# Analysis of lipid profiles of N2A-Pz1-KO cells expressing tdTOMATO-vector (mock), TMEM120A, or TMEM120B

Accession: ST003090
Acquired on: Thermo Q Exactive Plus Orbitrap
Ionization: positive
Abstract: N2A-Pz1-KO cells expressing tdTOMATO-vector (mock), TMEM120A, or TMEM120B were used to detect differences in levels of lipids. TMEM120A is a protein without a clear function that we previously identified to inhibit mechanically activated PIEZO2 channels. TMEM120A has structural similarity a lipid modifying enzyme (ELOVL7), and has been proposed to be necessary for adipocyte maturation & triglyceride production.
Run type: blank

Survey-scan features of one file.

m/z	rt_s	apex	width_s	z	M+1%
327.230	576	1.4e4	4	-	-
444.331	577	2.0e4	27	-	-
491.292	577	1.5e4	7	-	-
469.313	578	3.1e4	12	-	-
519.335	578	2.0e4	17	-	-
365.193	578	1.9e4	11	-	-
548.452	578	1.4e4	12	-	-
561.916	578	1.4e4	20	-	-
522.355	578	1.9e4	20	-	-
505.267	579	4.9e4	11	1	32
534.436	579	1.6e4	12	-	-
456.404	579	1.4e4	10	-	-
468.295	579	4.7e4	12	1	27
430.316	579	2.6e4	13	-	-
430.244	579	1.4e4	33	-	-
374.302	580	5.4e4	13	1	26
380.198	580	3.4e4	11	-	-
437.265	580	2.1e4	13	-	-
388.269	580	1.7e4	18	-	-
397.379	580	1.6e4	13	-	-
550.405	581	1.5e4	9	-	-
760.577	581	3.4e4	12	-	-
466.373	581	1.6e4	11	-	-
362.363	582	5.4e4	13	1	27
422.326	582	1.7e4	15	-	-
491.341	582	1.4e4	40	-	-
716.551	582	4.8e4	12	1	38
443.334	582	3.7e4	13	-	-
473.251	582	1.8e4	10	-	-
426.394	582	1.5e4	32	-	-
528.392	583	1.9e4	7	2	47
348.347	583	1.7e4	15	-	-
311.179	583	2.9e4	15	-	-
341.247	583	2.3e4	12	-	-
336.291	583	1.6e4	13	-	-
334.331	584	3.6e4	24	-	-
376.378	584	2.3e4	25	-	-
454.444	584	1.9e4	13	-	-
346.216	584	1.9e4	12	-	-
684.396	584	2.9e4	25	1	32
469.291	584	1.9e4	10	-	-
508.457	584	1.5e4	13	-	-
326.305	584	1.4e4	34	-	-
480.308	585	2.3e4	12	-	-
400.305	585	1.5e4	26	-	-
353.324	585	3.6e4	16	-	-
402.279	585	2.6e4	12	-	-
332.201	586	2.6e4	10	1	34
305.247	586	2.4e4	11	-	-
689.492	586	1.8e4	6	2	58
506.379	586	1.7e4	7	-	-
359.222	586	2.0e4	8	-	-
672.525	587	5.4e4	19	-	-
338.159	587	3.7e4	11	-	-
378.336	587	1.5e4	9	-	-
421.271	588	2.0e4	17	-	-
309.148	588	1.9e4	10	-	-
667.479	588	1.9e4	12	-	-
478.446	588	3.1e4	14	1	31
673.529	588	2.2e4	22	-	-
307.263	589	2.5e4	8	-	-
301.216	589	1.5e4	22	-	-
422.384	589	2.4e4	16	-	-
484.365	589	1.5e4	17	-	-
346.259	589	1.4e4	17	-	-
377.326	590	3.9e4	13	-	-
399.308	590	3.4e4	11	-	-
455.312	590	2.0e4	20	-	-
398.326	590	1.9e4	17	-	-
464.431	591	4.1e4	15	-	-
310.216	591	4.0e4	12	-	-
441.297	591	2.3e4	24	-	-
379.238	591	2.2e4	12	-	-
645.466	591	2.0e4	12	2	80
391.251	591	2.0e4	9	-	-
426.357	591	1.6e4	18	-	-
342.336	592	2.7e4	17	-	-
422.347	592	1.5e4	15	-	-
629.503	592	3.4e4	16	-	-
310.274	592	2.0e4	31	-	-
368.352	592	1.5e4	19	-	-
334.259	592	1.4e4	12	-	-
320.279	593	3.4e4	64	-	-
372.100	593	1.6e4	11	-	-
332.316	593	4.6e4	16	-	-
537.149	593	3.0e4	9	1	39
305.247	594	2.1e4	6	-	-
582.207	595	2.4e4	12	1	52
623.452	595	2.3e4	10	2	73
396.383	595	1.4e4	27	-	-
355.070	595	2.5e4	12	-	-
504.426	595	1.7e4	10	-	-
425.287	595	1.7e4	13	-	-
303.232	596	3.1e4	35	-	-
490.410	596	2.6e4	12	-	-
421.335	596	2.0e4	11	-	-
305.247	596	2.0e4	2	-	-
339.326	596	1.8e4	23	-	-
557.172	597	2.5e4	12	-	-
315.229	597	1.4e4	35	-	-
862.646	597	1.5e4	11	-	-
355.282	598	4.4e4	12	-	-
390.107	598	2.1e4	10	-	-
601.941	598	2.1e4	10	2	52
363.228	598	1.9e4	24	-	-
351.330	598	4.0e4	13	-	-
305.247	599	2.1e4	3	-	-
307.263	599	2.0e4	29	-	-
329.268	599	1.9e4	27	-	-
601.440	600	2.5e4	11	1	43
351.250	600	2.0e4	25	-	-
421.408	600	1.8e4	18	-	-
418.369	600	1.6e4	12	-	-
579.426	601	3.0e4	10	2	69
434.420	601	2.9e4	15	-	-
378.321	601	1.8e4	32	-	-
818.619	601	1.7e4	12	-	-
400.359	601	1.4e4	13	-	-
305.247	602	2.4e4	4	-	-
462.244	603	2.2e4	13	-	-
368.279	604	1.4e4	19	-	-
770.451	604	1.9e4	22	-	-
686.358	605	1.9e4	11	1	47
557.413	605	2.3e4	11	-	-
756.436	605	1.7e4	10	-	-
318.300	606	4.7e4	15	-	-
315.289	606	2.4e4	11	-	-
535.400	607	2.6e4	11	2	63
440.446	607	2.3e4	12	-	-
317.268	608	2.1e4	19	-	-
557.915	608	1.8e4	10	-	-
338.274	609	3.2e4	9	-	-
365.266	609	1.7e4	35	-	-
353.341	609	4.1e4	14	-	-
416.110	609	1.4e4	104	-	-
360.347	610	4.2e4	12	-	-
325.321	610	1.6e4	18	-	-
640.314	610	3.1e4	11	-	-
654.833	610	2.7e4	6	-	-
457.350	610	2.4e4	13	-	-
730.567	610	2.3e4	12	-	-
774.593	610	2.0e4	12	-	-
322.271	610	1.7e4	15	-	-
696.378	611	5.4e4	10	1	42
302.245	611	4.9e4	19	-	-
581.228	611	2.1e4	5	-	-
719.319	611	1.4e4	5	-	-
321.278	611	1.4e4	30	-	-
311.255	611	4.9e4	16	1	22
656.809	611	2.3e4	9	2	73
357.203	611	1.5e4	4	-	-
695.358	612	2.3e4	11	-	-
317.247	612	1.6e4	43	-	-
335.221	612	4.9e4	21	-	-
513.387	612	2.0e4	9	-	-
741.289	612	1.9e4	12	-	-
669.350	613	4.2e4	11	-	-
402.357	613	3.2e4	17	-	-
305.247	613	3.1e4	9	-	-
491.374	613	1.8e4	12	-	-
370.368	613	4.4e4	19	1	34
727.419	613	2.6e4	9	-	-
510.488	613	1.7e4	9	-	-
427.389	613	1.7e4	13	-	-
758.378	613	1.6e4	9	-	-
422.326	614	2.4e4	23	-	-
301.293	614	2.0e4	16	-	-
334.295	614	4.8e4	24	-	-
686.541	614	2.8e4	11	-	-
405.333	615	1.6e4	13	-	-
300.289	616	3.8e4	20	-	-
310.279	616	3.4e4	10	-	-
546.400	616	1.8e4	13	-	-
391.341	616	2.2e4	16	-	-
376.305	616	1.6e4	36	-	-
335.255	617	5.2e4	13	-	-
413.323	617	2.1e4	14	-	-
414.394	617	3.6e4	16	-	-
358.331	617	3.6e4	15	-	-
478.446	617	2.9e4	16	1	37
492.462	617	1.7e4	14	-	-
524.371	617	1.6e4	9	-	-
357.355	617	1.6e4	30	-	-
363.229	618	2.2e4	9	-	-
401.382	618	1.7e4	11	-	-
376.318	619	2.8e4	18	-	-
375.310	619	2.6e4	9	-	-
446.347	619	2.5e4	15	-	-
397.292	619	2.3e4	10	-	-
386.326	619	1.9e4	19	-	-
353.230	620	3.0e4	11	-	-
455.457	620	2.5e4	20	-	-
441.441	620	3.3e4	17	-	-
642.515	620	2.6e4	12	-	-
436.399	620	1.9e4	22	-	-
669.331	620	1.8e4	14	-	-
331.303	621	2.3e4	11	-	-
363.228	621	1.8e4	9	-	-
392.352	621	2.7e4	12	-	-
315.337	621	1.9e4	12	-	-
